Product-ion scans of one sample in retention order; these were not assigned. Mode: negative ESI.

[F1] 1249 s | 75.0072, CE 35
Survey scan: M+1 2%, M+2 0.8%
75.0072(100)
72.9916(5)
73.0282(2)
71.4907(2)
59.6458(2)
52.7469(2)
60.1277(2)

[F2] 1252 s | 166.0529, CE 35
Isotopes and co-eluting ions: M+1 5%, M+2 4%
166.0527(100)
79.9557(39)
68.9942(12)
122.9659(6)
140.9763(3)
80.9637(3)
60.9917(2)
122.0313(1)

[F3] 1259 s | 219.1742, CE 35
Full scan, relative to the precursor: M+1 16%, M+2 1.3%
219.1742(100)
219.0902(1)
219.1390(1)
219.2477(1)
219.2198(1)
219.2714(1)

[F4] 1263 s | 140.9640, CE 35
74.9922(100)
75.9930(7)
56.9943(6)
117.0396(2)

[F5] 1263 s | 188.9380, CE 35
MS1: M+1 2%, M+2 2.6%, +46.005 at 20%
188.9379(100)
56.9943(67)
148.9602(15)
114.9635(15)
59.9837(12)
162.9589(5)
144.1781(3)
117.9365(3)

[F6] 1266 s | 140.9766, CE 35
74.9922(100)
75.9929(8)
56.9942(7)
60.9919(2)

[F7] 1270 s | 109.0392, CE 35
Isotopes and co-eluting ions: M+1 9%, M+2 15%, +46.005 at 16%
91.2437(100)
70.8043(90)
90.2800(86)
98.2556(82)
79.8724(76)
56.9750(65)

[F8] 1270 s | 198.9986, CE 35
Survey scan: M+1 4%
128.9952(100)
68.9942(25)
58.9924(24)
154.9582(16)
146.9859(15)
78.9574(5)
180.9548(3)
130.9909(2)

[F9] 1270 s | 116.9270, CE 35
116.9269(100)
60.9916(54)
72.9682(20)
73.0280(19)
99.9241(15)
74.9922(4)
59.0122(2)
65.9794(2)
56.9804(1)

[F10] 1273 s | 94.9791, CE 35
76.9684(100)
94.9790(75)

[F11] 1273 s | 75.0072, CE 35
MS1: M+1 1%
75.0072(100)
72.9916(4)
61.5693(2)
52.5472(2)

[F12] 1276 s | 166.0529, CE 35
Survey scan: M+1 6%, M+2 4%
166.0528(100)
79.9558(34)
68.9942(11)
122.9660(6)
140.9767(4)
80.9636(3)
60.9916(2)
122.0312(1)

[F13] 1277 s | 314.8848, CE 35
296.8737(100)
314.8832(71)
274.8914(9)
248.9255(7)
219.9345(6)
258.0364(6)
114.0253(6)
65.9599(6)

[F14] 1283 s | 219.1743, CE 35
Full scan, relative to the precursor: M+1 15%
219.1743(100)
219.2087(1)
219.2623(1)
219.1302(1)
219.0986(1)
219.0761(1)

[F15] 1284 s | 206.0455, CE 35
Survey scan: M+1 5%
166.0528(100)
74.9922(11)
188.9379(9)
79.9558(7)
56.9943(6)
140.9639(6)
162.9583(3)
163.9846(2)
195.1478(2)

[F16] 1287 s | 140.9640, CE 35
74.9922(100)
75.9930(8)
140.9639(3)
122.9660(3)
56.9942(3)

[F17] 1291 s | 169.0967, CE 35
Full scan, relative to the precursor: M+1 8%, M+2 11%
169.0967(100)
125.0962(8)
156.1341(6)
94.9913(6)
71.0119(6)

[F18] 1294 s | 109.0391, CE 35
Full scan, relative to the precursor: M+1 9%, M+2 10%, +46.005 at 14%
85.7659(100)

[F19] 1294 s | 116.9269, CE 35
116.9269(100)
60.9916(64)
72.9682(24)
99.9242(21)
73.0280(17)
74.9921(8)
59.0123(2)

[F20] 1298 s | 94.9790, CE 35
76.9684(100)
94.9790(74)

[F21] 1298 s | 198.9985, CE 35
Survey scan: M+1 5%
128.9953(100)
68.9943(30)
58.9924(22)
146.9858(14)
154.9579(12)
78.9575(6)
90.9700(2)

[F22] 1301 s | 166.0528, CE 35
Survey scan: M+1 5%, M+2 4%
166.0527(100)
79.9557(33)
68.9942(10)
122.9660(5)
80.9635(4)
140.9763(3)
60.9916(1)

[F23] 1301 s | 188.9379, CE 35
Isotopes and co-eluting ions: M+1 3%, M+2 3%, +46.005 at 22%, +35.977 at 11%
188.9379(100)
56.9943(59)
148.9602(21)
114.9635(12)
59.9837(10)
175.0914(4)
75.9209(3)

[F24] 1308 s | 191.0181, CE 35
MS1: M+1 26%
111.0073(100)
87.0071(73)
164.9383(67)
168.9592(36)
85.0277(28)
166.0533(20)
108.9113(16)

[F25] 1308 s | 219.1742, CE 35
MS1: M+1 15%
219.1742(100)
200.9014(1)

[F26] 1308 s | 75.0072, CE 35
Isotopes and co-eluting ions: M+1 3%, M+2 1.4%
75.0072(100)
72.9916(7)
67.3991(2)
58.3888(2)
53.3557(2)

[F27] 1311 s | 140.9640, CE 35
74.9922(100)
75.9929(5)
56.9942(3)
117.0395(2)

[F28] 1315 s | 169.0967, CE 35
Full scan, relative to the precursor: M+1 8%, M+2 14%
169.0968(100)
94.9911(13)
125.0953(11)
71.0122(11)
158.0044(6)
160.0521(6)
115.9180(5)

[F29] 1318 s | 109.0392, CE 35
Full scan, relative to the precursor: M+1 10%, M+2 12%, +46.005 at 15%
87.5580(100)
69.7419(77)
68.0125(76)
64.8771(76)
86.4504(75)
51.7099(67)
73.3563(64)

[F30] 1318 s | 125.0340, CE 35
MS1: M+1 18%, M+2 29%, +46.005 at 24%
125.0337(100)
62.3644(58)
107.7363(55)
64.8385(54)
90.0623(54)
73.7499(54)
106.6863(51)
58.7789(46)

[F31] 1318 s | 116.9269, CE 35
116.9269(100)
60.9916(54)
72.9682(23)
73.0279(22)
99.9242(18)
74.9922(8)
99.0070(5)
90.9696(3)
71.0488(3)
59.0121(2)

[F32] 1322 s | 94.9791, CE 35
76.9684(100)
94.9791(78)
58.9704(2)

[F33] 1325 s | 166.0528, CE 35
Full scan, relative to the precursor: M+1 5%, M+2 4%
166.0527(100)
79.9557(37)
68.9942(10)
122.9659(5)
80.9636(3)
140.9764(3)
60.9916(1)

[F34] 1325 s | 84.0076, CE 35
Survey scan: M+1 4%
61.0215(100)
60.7318(99)
56.4962(97)
50.4989(88)
50.2764(76)
57.1536(73)

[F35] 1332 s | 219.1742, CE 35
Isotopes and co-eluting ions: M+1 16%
219.1742(100)
200.9016(1)
192.9744(1)

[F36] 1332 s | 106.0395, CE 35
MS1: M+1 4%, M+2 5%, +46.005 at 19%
106.0393(100)
65.0129(12)
91.8840(9)
64.0177(9)

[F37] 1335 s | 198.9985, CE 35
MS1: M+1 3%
128.9952(100)
68.9942(27)
58.9924(23)
154.9583(17)
146.9859(14)
78.9573(8)
176.9410(2)

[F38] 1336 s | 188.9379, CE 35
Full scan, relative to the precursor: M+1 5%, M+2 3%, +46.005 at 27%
188.9380(100)
56.9943(81)
148.9603(31)
114.9632(22)
59.9839(9)
74.9923(8)
102.0545(6)
151.1575(4)
99.0412(4)
55.0495(4)

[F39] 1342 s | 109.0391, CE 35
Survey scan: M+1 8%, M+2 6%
68.0127(100)
68.0624(76)
88.1384(60)
72.1707(60)
78.9208(55)
52.6848(52)

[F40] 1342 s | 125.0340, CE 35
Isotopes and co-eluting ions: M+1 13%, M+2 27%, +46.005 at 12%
102.4780(100)
96.6703(94)
70.4846(92)
93.1049(89)
96.6624(89)
56.5312(88)
64.5016(86)
52.2812(86)

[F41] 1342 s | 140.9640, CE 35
74.9922(100)
75.9930(7)
56.9944(5)
140.9639(2)

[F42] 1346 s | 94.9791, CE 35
76.9684(100)
94.9790(79)

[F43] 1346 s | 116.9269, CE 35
116.9268(100)
60.9916(47)
73.0279(22)
72.9682(18)
99.9241(17)
74.9921(6)
59.0124(3)
99.0070(3)
90.0085(2)
111.0939(2)

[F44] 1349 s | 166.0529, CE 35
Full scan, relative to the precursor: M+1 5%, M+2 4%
166.0527(100)
79.9557(32)
68.9942(10)
122.9660(4)
80.9635(3)
140.9762(2)
60.9916(2)

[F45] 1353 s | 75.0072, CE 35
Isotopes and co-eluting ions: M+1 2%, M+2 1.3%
75.0072(100)
72.9916(7)
60.8249(2)
57.2872(2)
67.3544(2)

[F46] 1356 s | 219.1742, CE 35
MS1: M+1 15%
219.1743(100)
219.2630(1)
219.1396(1)
219.2184(1)
219.0965(1)
219.0746(1)

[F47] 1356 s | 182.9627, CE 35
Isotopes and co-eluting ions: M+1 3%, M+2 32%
112.9596(100)
112.9836(5)
182.9622(5)
68.9942(3)
88.0771(2)

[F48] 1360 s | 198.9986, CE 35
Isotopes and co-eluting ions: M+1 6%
128.9952(100)
68.9942(30)
58.9924(25)
146.9857(15)
154.9584(10)
78.9576(7)
180.9557(4)
172.9751(4)
130.9900(3)
90.9702(3)

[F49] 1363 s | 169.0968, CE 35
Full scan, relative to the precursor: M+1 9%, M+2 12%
169.0966(100)
125.0958(11)
142.1220(9)
71.0120(7)
120.8757(5)
67.9827(5)
99.9906(5)
67.0186(5)

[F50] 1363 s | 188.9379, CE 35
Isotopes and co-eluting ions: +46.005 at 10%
188.9378(100)
56.9943(67)
114.9634(13)
148.9603(12)
59.9837(9)
162.9578(5)
99.0414(4)
74.9922(3)
142.8443(3)
171.1202(3)

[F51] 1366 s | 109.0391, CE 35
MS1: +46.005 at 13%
65.9970(100)
91.2407(85)
89.1499(76)
83.2251(74)
51.1312(68)
71.6453(68)
60.2087(61)

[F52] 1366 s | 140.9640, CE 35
74.9922(100)
56.9943(7)
122.9656(4)
60.9915(4)
70.0981(3)
54.0083(2)

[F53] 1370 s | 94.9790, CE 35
76.9685(100)
94.9790(55)

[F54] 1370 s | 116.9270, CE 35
116.9269(100)
60.9916(24)
99.9242(17)
72.9681(10)
73.0280(9)
74.9921(2)
59.0123(1)
109.9890(1)

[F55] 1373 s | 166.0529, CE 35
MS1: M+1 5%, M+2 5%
166.0527(100)
79.9557(36)
68.9942(7)
80.9635(3)
122.9660(2)
140.9762(1)

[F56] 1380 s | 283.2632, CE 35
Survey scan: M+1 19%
283.2631(100)
166.0528(1)

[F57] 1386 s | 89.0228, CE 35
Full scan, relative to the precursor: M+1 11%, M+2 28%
89.0228(100)
73.0101(5)
70.2586(4)
58.1088(3)
50.5805(3)

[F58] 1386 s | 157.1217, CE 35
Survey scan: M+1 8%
157.1219(100)
90.9698(15)
113.0593(14)
134.9716(7)
52.9235(3)
81.0388(3)
119.0399(3)

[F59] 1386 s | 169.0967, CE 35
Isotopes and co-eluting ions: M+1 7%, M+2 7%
169.0966(100)
71.0124(9)
142.1227(4)
125.0954(4)
68.9343(3)

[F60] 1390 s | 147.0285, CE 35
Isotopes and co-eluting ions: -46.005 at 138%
147.0281(100)
87.0074(40)
61.9869(38)
85.0285(32)
103.0049(31)
91.0664(28)
67.0748(25)

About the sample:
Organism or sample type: Mus musculus
Mass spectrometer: Thermo Q Exactive Orbitrap
Material: fetal brain
Genotype: wild type dam
Time: embryonic day 12
Health: normal pregnancy (euglycemic)
Treatment: 13C-glucose infusion of dam for 3 hours
Dataset: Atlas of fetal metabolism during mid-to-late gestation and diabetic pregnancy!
